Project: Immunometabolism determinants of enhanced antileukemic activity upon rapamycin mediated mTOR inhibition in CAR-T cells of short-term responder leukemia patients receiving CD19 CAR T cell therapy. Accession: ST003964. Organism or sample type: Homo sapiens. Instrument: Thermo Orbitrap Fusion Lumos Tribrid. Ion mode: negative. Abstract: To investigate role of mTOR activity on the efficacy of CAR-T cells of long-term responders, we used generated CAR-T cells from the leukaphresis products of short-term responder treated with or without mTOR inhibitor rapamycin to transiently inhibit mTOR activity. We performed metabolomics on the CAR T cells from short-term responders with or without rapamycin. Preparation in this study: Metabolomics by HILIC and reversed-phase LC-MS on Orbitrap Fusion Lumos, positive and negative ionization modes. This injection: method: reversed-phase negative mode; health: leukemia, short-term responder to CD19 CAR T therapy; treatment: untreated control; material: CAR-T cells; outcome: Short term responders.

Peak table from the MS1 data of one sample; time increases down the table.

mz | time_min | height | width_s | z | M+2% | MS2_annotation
346.0559 | 1.65 | 4.3e7 | 5 | 1 | 2 |
197.8080 | 1.65 | 2.3e6 | 5 | - | - |
414.0436 | 1.65 | 1.9e6 | 4 | 1 | 3 | C11H14N5NaO9P-
445.9809 | 1.65 | 1.7e6 | 4 | 1 | 12 |
205.8397 | 1.65 | 1.6e6 | 5 | - | - |
207.8367 | 1.65 | 1.6e6 | 5 | - | - |
444.9730 | 1.65 | 1.3e6 | 4 | - | - |
306.0767 | 1.69 | 1.3e7 | 4 | 1 | 4 |
286.1747 | 1.69 | 3.8e6 | 4 | 1 | 2 |
124.1219 | 1.69 | 2.6e6 | 4 | 1 | - |
196.1431 | 1.69 | 8.9e5 | 4 | 1 | - |
167.0211 | 1.69 | 8.4e5 | 4 | - | - |
328.0586 | 1.70 | 1.7e6 | 4 | 1 | 4 |
243.9680 | 1.70 | 1.6e6 | 4 | 1 | 3 |
233.9469 | 1.70 | 1.1e6 | 5 | 1 | - |
358.9881 | 1.70 | 9.1e5 | 4 | 1 | - |
231.9676 | 1.71 | 2.9e6 | 4 | 1 | - |
362.0508 | 1.71 | 2.6e6 | 6 | 1 | 2 |
347.0399 | 1.71 | 2.3e6 | 6 | 1 | 2 |
201.0381 | 1.71 | 1.7e6 | 4 | 1 | - |
157.0119 | 1.71 | 9.8e5 | 5 | 1 | - |
213.8893 | 1.72 | 1.4e6 | 5 | - | - |
215.8862 | 1.72 | 9.0e5 | 5 | - | - |
147.0299 | 1.73 | 7.7e5 | 5 | 1 | - |
283.9331 | 1.77 | 1.8e6 | 7 | 1 | 31 |
195.0448 | 1.79 | 1.0e8 | 5 | 1 | 2 |
188.9802 | 1.79 | 1.9e6 | 5 | 1 | 3 |
294.9698 | 1.79 | 1.4e6 | 5 | 1 | 14 |
435.0614 | 1.79 | 7.9e5 | 5 | 1 | - |
345.9335 | 1.79 | 7.4e5 | 8 | 1 | - |
444.0088 | 1.80 | 6.7e6 | 5 | 1 | 5 |
293.9621 | 1.80 | 6.1e6 | 7 | - | - |
413.0793 | 1.80 | 4.5e6 | 5 | 1 | 6 |
194.0394 | 1.80 | 3.0e6 | 5 | - | - |
114.0276 | 1.80 | 2.1e6 | 6 | 1 | - |
113.0213 | 1.80 | 1.8e6 | 5 | - | - |
465.9907 | 1.80 | 1.8e6 | 5 | 1 | 5 |
191.0203 | 1.81 | 3.8e6 | 5 | 1 | 1 | Citric acid, C6H8O7 [M-H]-
112.9911 | 1.88 | 1.3e6 | 6 | - | - |
112.9854 | 1.91 | 1.7e8 | 9 | 1 | - |
226.9785 | 1.91 | 1.0e7 | 7 | 1 | 1 |
248.9604 | 1.91 | 3.6e6 | 8 | 1 | 1 |
507.8756 | 1.91 | 2.3e6 | 6 | 1 | 2 |
411.8936 | 1.91 | 1.3e6 | 7 | 1 | 2 |
402.8987 | 1.91 | 7.3e5 | 7 | 1 | 7 |
429.8596 | 1.92 | 1.2e6 | 6 | 1 | 30 |
439.8884 | 1.92 | 1.0e6 | 6 | 1 | 3 |
351.8435 | 1.93 | 1.6e6 | 7 | 1 | 68 |
643.8511 | 1.93 | 7.5e5 | 5 | 1 | - |
384.9355 | 1.93 | 7.3e5 | 7 | 1 | - |
112.9814 | 1.94 | 1.0e6 | 5 | - | - |
273.8272 | 1.95 | 1.3e6 | 12 | 1 | 95 |
128.0352 | 2.00 | 1.5e7 | 6 | 1 | 1 | C5H6NO3-
196.0228 | 2.00 | 8.0e5 | 6 | 1 | - |
606.0749 | 2.07 | 2.0e6 | 32 | 1 | - |
565.0478 | 2.07 | 1.2e6 | 34 | - | - | Uridine diphosphate glucose, C15H24N2O17P2 [M-H]-
611.1449 | 2.09 | 1.8e6 | 6 | 1 | 10 |
235.9261 | 2.10 | 4.6e6 | 19 | 1 | 2 |
207.9311 | 2.10 | 1.3e6 | 19 | 1 | 8 |
205.8398 | 2.10 | 1.3e6 | 8 | 1 | 96 |
198.9363 | 2.10 | 1.2e6 | 22 | 1 | 8 |
215.8685 | 2.10 | 1.1e6 | 8 | - | - |
225.8974 | 2.11 | 1.1e6 | 10 | - | - |
145.9308 | 2.11 | 8.7e5 | 19 | - | - |
265.9668 | 2.18 | 2.3e6 | 10 | 1 | 2 |
197.8080 | 2.19 | 2.0e6 | 25 | 1 | 46 |
195.8110 | 2.19 | 1.6e6 | 25 | - | - |
281.8861 | 2.21 | 3.7e6 | 7 | 1 | 93 |
245.9093 | 2.21 | 2.0e6 | 9 | 1 | 62 |
220.9695 | 2.21 | 1.6e6 | 8 | 1 | - |
297.0148 | 2.21 | 9.4e5 | 6 | 1 | 48 |
121.0442 | 2.22 | 7.6e7 | 6 | 1 | 1 |
265.0781 | 2.22 | 6.7e6 | 6 | 1 | 2 |
296.0077 | 2.22 | 6.2e6 | 6 | - | - |
285.8801 | 2.22 | 1.1e6 | 7 | 1 | 12 |
440.0418 | 2.22 | 1.0e6 | 6 | 1 | 3 |
239.9437 | 2.22 | 8.8e5 | 7 | 1 | 33 |
120.0387 | 2.23 | 1.4e6 | 6 | - | - |
116.9285 | 2.28 | 5.2e6 | 63 | - | - |
205.8398 | 2.37 | 1.2e6 | 48 | - | - |
207.8368 | 2.37 | 1.1e6 | 57 | 1 | 32 |
215.8685 | 2.43 | 1.1e6 | 68 | - | - |
225.8974 | 2.43 | 1.0e6 | 79 | - | - |
145.9309 | 2.43 | 9.2e5 | 40 | 1 | - |
235.9261 | 2.52 | 4.6e6 | 170 | - | - |
207.9311 | 2.52 | 1.4e6 | 170 | - | - |
190.9285 | 2.82 | 8.0e5 | 175 | - | - |
145.9309 | 2.95 | 8.3e5 | 61 | - | - |
116.9286 | 3.69 | 2.3e6 | 17 | - | - |
112.9857 | 3.93 | 2.0e6 | 17 | - | - |
116.9286 | 4.07 | 2.1e6 | 57 | - | - |
112.9857 | 4.07 | 2.0e6 | 57 | - | - |
112.9857 | 5.06 | 1.9e6 | 13 | - | - |
116.9285 | 5.22 | 1.7e6 | 18 | - | - |
112.9856 | 5.23 | 2.0e6 | 18 | - | - |
165.0751 | 5.26 | 4.6e6 | 9 | 1 | - |
716.2334 | 5.26 | 1.8e6 | 6 | 1 | 9 |
430.0746 | 5.26 | 1.3e6 | 12 | - | - |
596.1569 | 5.26 | 1.2e6 | 8 | 1 | 6 |
431.0814 | 5.26 | 1.2e6 | 9 | 1 | 21 |
319.0133 | 5.26 | 1.2e6 | 14 | 1 | 2 |
550.1512 | 5.26 | 1.1e6 | 7 | 1 | 9 |
476.0798 | 5.26 | 7.5e5 | 12 | 1 | 4 |
311.0053 | 5.26 | 7.4e5 | 17 | 1 | - |
233.0625 | 5.27 | 1.6e6 | 12 | 1 | - |
116.9286 | 5.51 | 1.5e6 | 87 | - | - |
112.9857 | 6.34 | 2.1e6 | 79 | - | - |
112.9857 | 6.78 | 1.9e6 | 3 | - | - |
112.9857 | 6.80 | 1.9e6 | 5 | - | - |
116.9286 | 6.94 | 1.2e6 | 55 | - | - |
112.9857 | 7.02 | 2.0e6 | 55 | - | - |
327.1280 | 7.45 | 1.1e6 | 34 | 1 | - |
112.9857 | 7.81 | 1.9e6 | 5 | - | - |
116.9286 | 7.85 | 9.7e5 | 5 | - | - |
116.9286 | 7.89 | 9.6e5 | 6 | - | - |
190.9285 | 7.99 | 8.3e5 | 224 | - | - |
116.9286 | 8.05 | 9.8e5 | 16 | - | - |
112.9857 | 8.23 | 2.0e6 | 16 | - | - |
198.9364 | 8.30 | 2.4e6 | 224 | - | - |
116.9286 | 8.30 | 9.4e5 | 23 | - | - |
112.9857 | 8.54 | 2.0e6 | 23 | - | - |
116.9286 | 8.78 | 8.9e5 | 15 | - | - |
232.0286 | 8.79 | 1.0e6 | 6 | 1 | 5 | C8H10NO5S-
112.9857 | 8.94 | 2.1e6 | 24 | - | - |
174.9561 | 9.01 | 9.4e5 | 230 | - | - |
112.9856 | 9.04 | 2.1e6 | 12 | - | - |
151.0706 | 9.07 | 3.7e7 | 2 | - | - |
150.0679 | 9.07 | 1.7e6 | 2 | - | - |
387.0581 | 9.11 | 8.4e5 | 6 | - | - |
151.0704 | 9.12 | 2.2e8 | 5 | 1 | 1 |
150.0684 | 9.12 | 1.0e7 | 5 | - | - |
173.0526 | 9.12 | 8.6e6 | 6 | - | - |
106.0775 | 9.12 | 8.1e6 | 5 | - | - |
356.0605 | 9.12 | 5.3e6 | 5 | - | - |
325.1308 | 9.12 | 5.0e6 | 5 | 1 | 2 |
347.1128 | 9.12 | 3.5e6 | 6 | - | - |
365.0760 | 9.12 | 2.3e6 | 5 | 1 | 8 |
357.0682 | 9.12 | 1.6e6 | 5 | - | - |
341.0958 | 9.12 | 1.3e6 | 5 | - | - |
530.1204 | 9.12 | 1.3e6 | 5 | 1 | 4 |
369.0946 | 9.12 | 1.1e6 | 8 | - | - |
552.1027 | 9.12 | 8.6e5 | 6 | 1 | 4 |
379.0502 | 9.12 | 7.5e5 | 6 | 1 | 22 |
219.0581 | 9.13 | 1.2e6 | 8 | 1 | - |
116.9285 | 9.13 | 9.4e5 | 20 | - | - |
275.9356 | 9.14 | 8.8e5 | 8 | - | - |
250.9956 | 9.15 | 7.8e5 | 8 | - | - |
311.9126 | 9.15 | 7.4e5 | 8 | - | - |
259.0034 | 9.16 | 8.7e5 | 9 | - | - |
295.9932 | 9.17 | 1.1e6 | 9 | - | - |
112.9856 | 9.27 | 2.2e6 | 5 | - | - |
198.9364 | 9.27 | 1.9e6 | 85 | - | - |
116.9286 | 9.29 | 9.0e5 | 5 | - | - |
112.9856 | 9.34 | 2.1e6 | 3 | - | - |
116.9285 | 9.34 | 8.8e5 | 3 | - | - |
112.9856 | 9.38 | 2.1e6 | 2 | - | - |
112.9856 | 9.54 | 2.2e6 | 11 | - | - |
116.9286 | 9.54 | 1.0e6 | 12 | - | - |
112.9856 | 9.63 | 2.2e6 | 8 | - | - |
116.9285 | 9.69 | 1.1e6 | 9 | - | - |
112.9856 | 9.73 | 2.3e6 | 2 | - | - |
116.9285 | 9.73 | 1.1e6 | 2 | - | - |
116.9285 | 9.79 | 1.1e6 | 6 | - | - |
112.9856 | 9.83 | 2.3e6 | 6 | - | - |
112.9856 | 9.87 | 2.3e6 | 13 | - | - |
178.0510 | 10.01 | 9.8e5 | 4 | 1 | - |
116.9285 | 10.04 | 1.4e6 | 13 | - | - |
112.9856 | 10.13 | 2.4e6 | 6 | - | - | C2F3O2-
116.9285 | 10.13 | 1.4e6 | 6 | - | - |
112.9856 | 10.26 | 2.4e6 | 8 | - | - | C2F3O2-
116.9285 | 10.26 | 1.5e6 | 8 | - | - |
112.9856 | 10.31 | 2.4e6 | 2 | - | - | C2F3O2-
116.9285 | 10.31 | 1.6e6 | 2 | - | - |
207.9311 | 10.32 | 7.4e5 | 153 | - | - |
116.9285 | 10.36 | 1.8e6 | 4 | - | - |
235.9261 | 10.37 | 3.3e6 | 187 | - | - |
112.9856 | 10.37 | 2.6e6 | 6 | - | - | C2F3O2-
116.9285 | 10.50 | 1.9e6 | 9 | - | - |
112.9856 | 10.54 | 2.8e6 | 9 | - | - | C2F3O2-
173.0819 | 10.65 | 1.9e6 | 5 | 1 | - | C8H13O4-
112.9856 | 10.72 | 3.2e6 | 26 | - | - | C2F3O2-
116.9285 | 10.93 | 2.1e6 | 27 | - | - |
127.0765 | 10.93 | 9.3e5 | 7 | 1 | - | C7H11O2-
261.1342 | 10.93 | 8.2e5 | 4 | 1 | - |
171.0663 | 10.95 | 3.8e6 | 7 | 1 | - | C8H11O4-
112.9856 | 11.00 | 2.9e6 | 2 | - | - | C2F3O2-
174.9561 | 11.05 | 1.0e6 | 229 | - | - |
187.0976 | 11.17 | 4.9e6 | 5 | 1 | - | C9H15O4-
116.9285 | 11.17 | 2.2e6 | 14 | - | - |
116.9285 | 11.28 | 2.3e6 | 4 | - | - |
227.0926 | 11.34 | 1.0e6 | 5 | 1 | - | C11H15O5-
112.9856 | 11.37 | 3.2e6 | 22 | - | - | C2F3O2-
214.1448 | 11.41 | 7.9e5 | 5 | 1 | - | C11H20NO3-
353.0489 | 11.45 | 1.8e6 | 6 | 1 | 6 |
112.9856 | 11.54 | 3.7e6 | 12 | - | - | C2F3O2-
116.9285 | 11.54 | 2.5e6 | 15 | - | - |
228.9939 | 11.54 | 9.6e5 | 44 | - | - | C4H3F6O4-
112.9856 | 11.59 | 3.5e6 | 7 | - | - | C2F3O2-
116.9285 | 11.61 | 2.7e6 | 5 | - | - |
201.1132 | 11.63 | 3.7e6 | 5 | 1 | - | C10H17O4-
112.9856 | 11.71 | 3.2e6 | 4 | - | - | C2F3O2-
241.0105 | 11.74 | 8.2e5 | 88 | - | - | C6H4F7O2-
116.9285 | 11.77 | 2.9e6 | 4 | - | - |
299.1864 | 11.79 | 8.4e5 | 24 | 1 | - |
116.9285 | 11.81 | 3.0e6 | 3 | - | - |
228.1605 | 11.82 | 3.2e6 | 4 | 1 | - |
112.9856 | 11.96 | 3.4e6 | 5 | - | - | C2F3O2-
259.0010 | 11.96 | 1.4e6 | 66 | 1 | - |
228.9909 | 11.96 | 1.2e6 | 16 | 1 | - |
116.9285 | 11.97 | 3.3e6 | 5 | - | - |
116.9285 | 12.02 | 3.3e6 | 5 | - | - |
112.9856 | 12.04 | 3.4e6 | 5 | - | - | C2F3O2-
215.1287 | 12.05 | 3.6e6 | 4 | 1 | - | C11H19O4-
247.0008 | 12.07 | 1.4e6 | 19 | 1 | - |
116.9285 | 12.19 | 3.7e6 | 8 | - | - |
112.9856 | 12.19 | 3.6e6 | 5 | - | - |
242.1762 | 12.21 | 9.1e6 | 5 | 1 | - | C13H24NO3-
112.9856 | 12.23 | 3.8e6 | 9 | - | - |
261.0572 | 12.27 | 1.1e6 | 4 | 1 | - |
279.0071 | 12.30 | 1.9e6 | 9 | 1 | - |
116.9285 | 12.35 | 4.2e6 | 10 | - | - |
274.9953 | 12.38 | 7.8e5 | 85 | - | - |
246.9812 | 12.42 | 1.4e6 | 7 | - | - |
223.0000 | 12.42 | 1.2e6 | 30 | - | - | C6H2F7O-
273.0166 | 12.42 | 1.1e6 | 64 | - | - |
192.9894 | 12.42 | 1.1e6 | 57 | - | - |
116.9285 | 12.44 | 4.5e6 | 6 | - | - |
229.1445 | 12.44 | 2.2e6 | 5 | 1 | - |
303.2178 | 12.45 | 8.1e5 | 5 | - | - |
281.1756 | 12.47 | 1.2e6 | 4 | 1 | - |
325.1656 | 12.47 | 7.5e5 | 6 | 1 | - |
112.9856 | 12.50 | 4.1e6 | 19 | - | - | C2F3O2-
264.9914 | 12.50 | 3.1e6 | 7 | 1 | - |
238.9948 | 12.50 | 1.1e6 | 20 | - | - |
218.9884 | 12.50 | 1.0e6 | 14 | - | - |
260.9972 | 12.50 | 7.4e5 | 32 | - | - |
220.9843 | 12.51 | 7.8e5 | 26 | - | - |
268.9853 | 12.55 | 7.3e5 | 58 | - | - |
296.9979 | 12.56 | 2.2e6 | 7 | 1 | - |
116.9285 | 12.61 | 5.0e6 | 9 | - | - |
186.9988 | 12.63 | 7.6e5 | 56 | - | - |
303.0073 | 12.66 | 9.2e5 | 53 | - | - |
324.9923 | 12.66 | 7.6e5 | 69 | - | - |
278.9877 | 12.67 | 1.2e6 | 9 | - | - |
305.0230 | 12.70 | 1.1e6 | 54 | - | - |
207.1026 | 12.70 | 1.0e6 | 5 | - | - |
229.0093 | 12.71 | 7.9e5 | 41 | - | - |
214.9937 | 12.73 | 8.7e5 | 40 | - | - |
276.9914 | 12.74 | 1.1e6 | 69 | - | - |
265.1477 | 12.75 | 3.3e6 | 40 | - | - | C12H26O4S [M-H]-
116.9285 | 12.76 | 5.5e6 | 9 | - | - |
193.0870 | 12.77 | 1.6e6 | 5 | 1 | - |
283.0009 | 12.77 | 1.1e6 | 51 | 1 | - |
240.9906 | 12.78 | 2.4e6 | 5 | - | - |
243.1601 | 12.79 | 2.3e6 | 5 | 1 | - | C13H23O4-
291.0073 | 12.79 | 2.0e6 | 54 | 1 | - |
285.2070 | 12.80 | 2.9e6 | 9 | 1 | - |
116.9285 | 12.81 | 6.0e6 | 3 | - | - |
319.0019 | 12.82 | 1.0e6 | 68 | - | - |
329.0043 | 12.83 | 1.0e6 | 24 | - | - |
256.9854 | 12.84 | 3.1e6 | 5 | 1 | - |
361.0103 | 12.87 | 1.2e6 | 60 | - | - |
337.0292 | 12.87 | 1.1e6 | 45 | - | - |
258.9812 | 12.87 | 1.0e6 | 7 | - | - |
287.0125 | 12.87 | 9.7e5 | 42 | - | - |
116.9285 | 12.89 | 6.1e6 | 4 | - | - |
253.1445 | 12.89 | 8.9e5 | 5 | - | - |
209.1546 | 12.89 | 7.8e5 | 4 | - | - |
356.9987 | 12.92 | 1.6e6 | 44 | - | - |
333.0176 | 12.92 | 7.6e5 | 78 | - | - |
320.9980 | 12.94 | 1.4e6 | 25 | - | - |
272.9969 | 12.94 | 8.3e5 | 43 | - | - |
300.9918 | 12.95 | 1.1e6 | 51 | - | - |
318.9825 | 12.95 | 8.3e5 | 35 | - | - |
311.1688 | 12.95 | 1.2e6 | 55 | - | - | C17H27O3S-
335.0136 | 12.95 | 7.7e5 | 59 | - | - |
281.0032 | 12.96 | 8.1e5 | 17 | - | - |
280.9851 | 12.96 | 7.4e5 | 50 | - | - |
331.2490 | 12.99 | 5.4e6 | 4 | 1 | - |
411.2389 | 13.00 | 7.4e5 | 4 | - | - |
323.0136 | 13.01 | 1.8e6 | 57 | 1 | - |
314.9887 | 13.01 | 1.7e6 | 4 | - | - |
305.0034 | 13.01 | 1.4e6 | 36 | - | - |
284.9969 | 13.01 | 9.0e5 | 49 | - | - |
315.0075 | 13.01 | 7.4e5 | 59 | - | - |
274.9759 | 13.05 | 2.0e6 | 4 | - | - |
447.1344 | 13.05 | 1.3e6 | 11 | 1 | - |
116.9285 | 13.06 | 6.4e6 | 8 | - | - |
346.9947 | 13.07 | 9.4e5 | 25 | - | - |
379.0008 | 13.10 | 1.2e6 | 54 | - | - |
308.9980 | 13.11 | 1.6e6 | 56 | - | - |
309.1710 | 13.12 | 1.9e6 | 4 | 1 | - | C17H25O5-
338.9885 | 13.12 | 9.6e5 | 27 | - | - |
116.9285 | 13.13 | 7.2e6 | 3 | - | - |
257.1758 | 13.13 | 9.1e5 | 5 | - | - |
293.1760 | 13.14 | 9.2e6 | 4 | 1 | - |
236.1054 | 13.14 | 2.7e6 | 4 | 1 | - |
221.1547 | 13.14 | 1.8e6 | 4 | 1 | - |
279.1598 | 13.14 | 1.2e6 | 4 | 1 | - |
361.1633 | 13.14 | 9.3e5 | 4 | - | - |
374.9893 | 13.15 | 1.1e6 | 27 | - | - |
325.0097 | 13.17 | 1.1e6 | 29 | - | - |
207.1390 | 13.18 | 2.9e6 | 6 | 1 | - |
191.1078 | 13.18 | 1.9e6 | 5 | 1 | - |
116.9285 | 13.20 | 7.0e6 | 3 | - | - |
341.0040 | 13.20 | 1.7e6 | 74 | - | - |
332.9981 | 13.21 | 9.3e5 | 54 | - | - |
357.0161 | 13.21 | 8.1e5 | 34 | - | - |
374.2447 | 13.22 | 3.1e6 | 4 | 1 | - |
420.2506 | 13.23 | 1.4e6 | 4 | 1 | - |
298.9943 | 13.23 | 8.2e5 | 14 | - | - |
116.9285 | 13.25 | 7.8e6 | 5 | - | - |
355.0197 | 13.25 | 1.7e6 | 62 | - | - |
337.0098 | 13.25 | 1.1e6 | 38 | - | - |
411.0079 | 13.25 | 8.3e5 | 66 | - | - |
309.1710 | 13.26 | 1.5e6 | 5 | 1 | - |
395.2437 | 13.27 | 1.2e6 | 4 | 1 | - |
353.0041 | 13.27 | 9.5e5 | 59 | - | - |
370.9947 | 13.29 | 9.0e5 | 38 | - | - |
204.9893 | 13.29 | 7.8e5 | 55 | - | - |
285.2070 | 13.30 | 1.1e6 | 7 | - | - | C16H29O4-
317.0038 | 13.30 | 8.6e5 | 53 | - | - |
453.0178 | 13.30 | 8.0e5 | 63 | - | - |
116.9285 | 13.31 | 7.7e6 | 4 | - | - |
322.9941 | 13.33 | 1.2e6 | 33 | - | - |
417.0171 | 13.33 | 1.0e6 | 50 | - | - |
397.0107 | 13.33 | 8.6e5 | 54 | - | - |
331.0015 | 13.33 | 8.1e5 | 63 | - | - |
302.9880 | 13.33 | 7.8e5 | 46 | - | - |
377.0044 | 13.33 | 7.8e5 | 54 | - | - |
365.0043 | 13.33 | 7.4e5 | 59 | - | - |
343.0004 | 13.36 | 1.1e6 | 30 | - | - |
239.1289 | 13.37 | 1.9e6 | 4 | 1 | - | C13H19O4-
195.1390 | 13.37 | 1.1e6 | 4 | - | - |
363.0075 | 13.38 | 8.1e5 | 61 | - | - |
355.0003 | 13.39 | 1.2e6 | 34 | - | - |
375.0068 | 13.39 | 9.3e5 | 42 | - | - |
431.1841 | 13.46 | 8.7e6 | 4 | 1 | 4 |
116.9285 | 13.46 | 8.0e6 | 6 | - | - |
313.2386 | 13.46 | 1.4e6 | 6 | 1 | - |
421.1555 | 13.46 | 9.5e5 | 4 | - | - |
395.0138 | 13.46 | 7.8e5 | 63 | - | - |
382.9952 | 13.46 | 7.4e5 | 61 | - | - |
293.1762 | 13.49 | 3.5e6 | 4 | 1 | - | C17H25O4-
285.2070 | 13.49 | 1.8e6 | 6 | 1 | - |
435.0077 | 13.49 | 9.8e5 | 56 | - | - |
194.0822 | 13.50 | 3.9e6 | 4 | 1 | - |
116.9285 | 13.52 | 7.9e6 | 3 | - | - |
415.0018 | 13.54 | 9.1e5 | 52 | - | - |
419.0139 | 13.60 | 7.9e5 | 48 | - | - |
449.0235 | 13.60 | 7.9e5 | 57 | - | - |
116.9285 | 13.61 | 8.1e6 | 5 | - | - |
372.9911 | 13.62 | 8.0e5 | 35 | - | - |
467.0140 | 13.63 | 8.1e5 | 62 | - | - |
655.1485 | 13.65 | 1.6e6 | 4 | 1 | - |
116.9285 | 13.71 | 8.8e6 | 6 | - | - |
447.0082 | 13.71 | 7.6e5 | 55 | - | - |
452.9984 | 13.71 | 8.0e5 | 47 | - | - |
437.0047 | 13.72 | 7.3e5 | 48 | - | - |
116.9285 | 13.73 | 9.1e6 | 4 | - | - |
116.9285 | 13.89 | 9.3e6 | 5 | - | - |
524.2782 | 14.01 | 1.9e6 | 5 | 1 | - | LPE 22:6, C27H44NO7P [M-H]-
500.2783 | 14.07 | 4.2e6 | 4 | 1 | - |
116.9285 | 14.08 | 9.9e6 | 7 | - | - |
239.0674 | 14.10 | 8.7e5 | 4 | - | - |
116.9285 | 14.15 | 1.0e7 | 3 | - | - |
116.9285 | 14.18 | 1.0e7 | 3 | - | - |
526.2939 | 14.20 | 1.4e6 | 5 | 1 | - | LPE 22:5, C27H46NO7P [M-H]-
233.1547 | 14.22 | 1.6e6 | 4 | - | - |
286.9439 | 14.23 | 8.3e5 | 4 | - | - |
288.9410 | 14.23 | 7.4e5 | 4 | - | - |
221.1547 | 14.26 | 1.8e6 | 4 | 1 | - |
327.2542 | 14.26 | 1.1e6 | 6 | 1 | - |
116.9285 | 14.36 | 1.1e7 | 5 | - | - |
804.5758 | 14.39 | 2.3e6 | 91 | - | - |
830.5913 | 14.40 | 1.3e6 | 95 | - | - | PC 36:2, C44H84NO8P [M+HCOO]-
116.9285 | 14.45 | 1.1e7 | 13 | - | - |
747.5660 | 14.52 | 9.3e5 | 87 | - | - |
372.1428 | 14.54 | 7.6e5 | 58 | - | - |
805.5794 | 14.56 | 1.1e6 | 93 | - | - |
528.3096 | 14.64 | 7.5e5 | 5 | 1 | - |
250.1448 | 14.65 | 2.5e6 | 4 | 1 | - |
116.9285 | 14.80 | 1.1e7 | 16 | - | - |
249.1496 | 14.84 | 1.3e6 | 4 | 1 | - | C15H21O3-
369.3009 | 14.95 | 1.3e6 | 6 | 1 | - |
116.9285 | 15.05 | 1.0e7 | 9 | - | - |
339.2905 | 15.08 | 1.1e6 | 5 | 1 | - |
116.9285 | 15.23 | 1.1e7 | 8 | - | - |
112.9856 | 15.23 | 6.1e6 | 159 | - | - | C2F3O2-
293.1793 | 15.35 | 3.1e6 | 61 | - | - | C14H29O4S-
116.9285 | 15.44 | 1.2e7 | 11 | - | - |
321.2107 | 15.46 | 1.1e6 | 70 | 1 | - | C16H33O4S-
112.9856 | 15.47 | 6.5e6 | 35 | - | - | C2F3O2-
182.9886 | 15.48 | 1.3e7 | 176 | - | - | C3HF6O2-
116.9285 | 15.50 | 1.1e7 | 5 | - | - |
411.3484 | 15.59 | 1.3e6 | 6 | 1 | - | C25H47O4-
228.9940 | 15.61 | 3.2e6 | 160 | - | - | C4H3F6O4-
116.9285 | 15.62 | 1.1e7 | 4 | - | - |
144.9234 | 15.62 | 8.2e6 | 31 | - | - |
465.4314 | 15.66 | 8.4e5 | 7 | 1 | - |
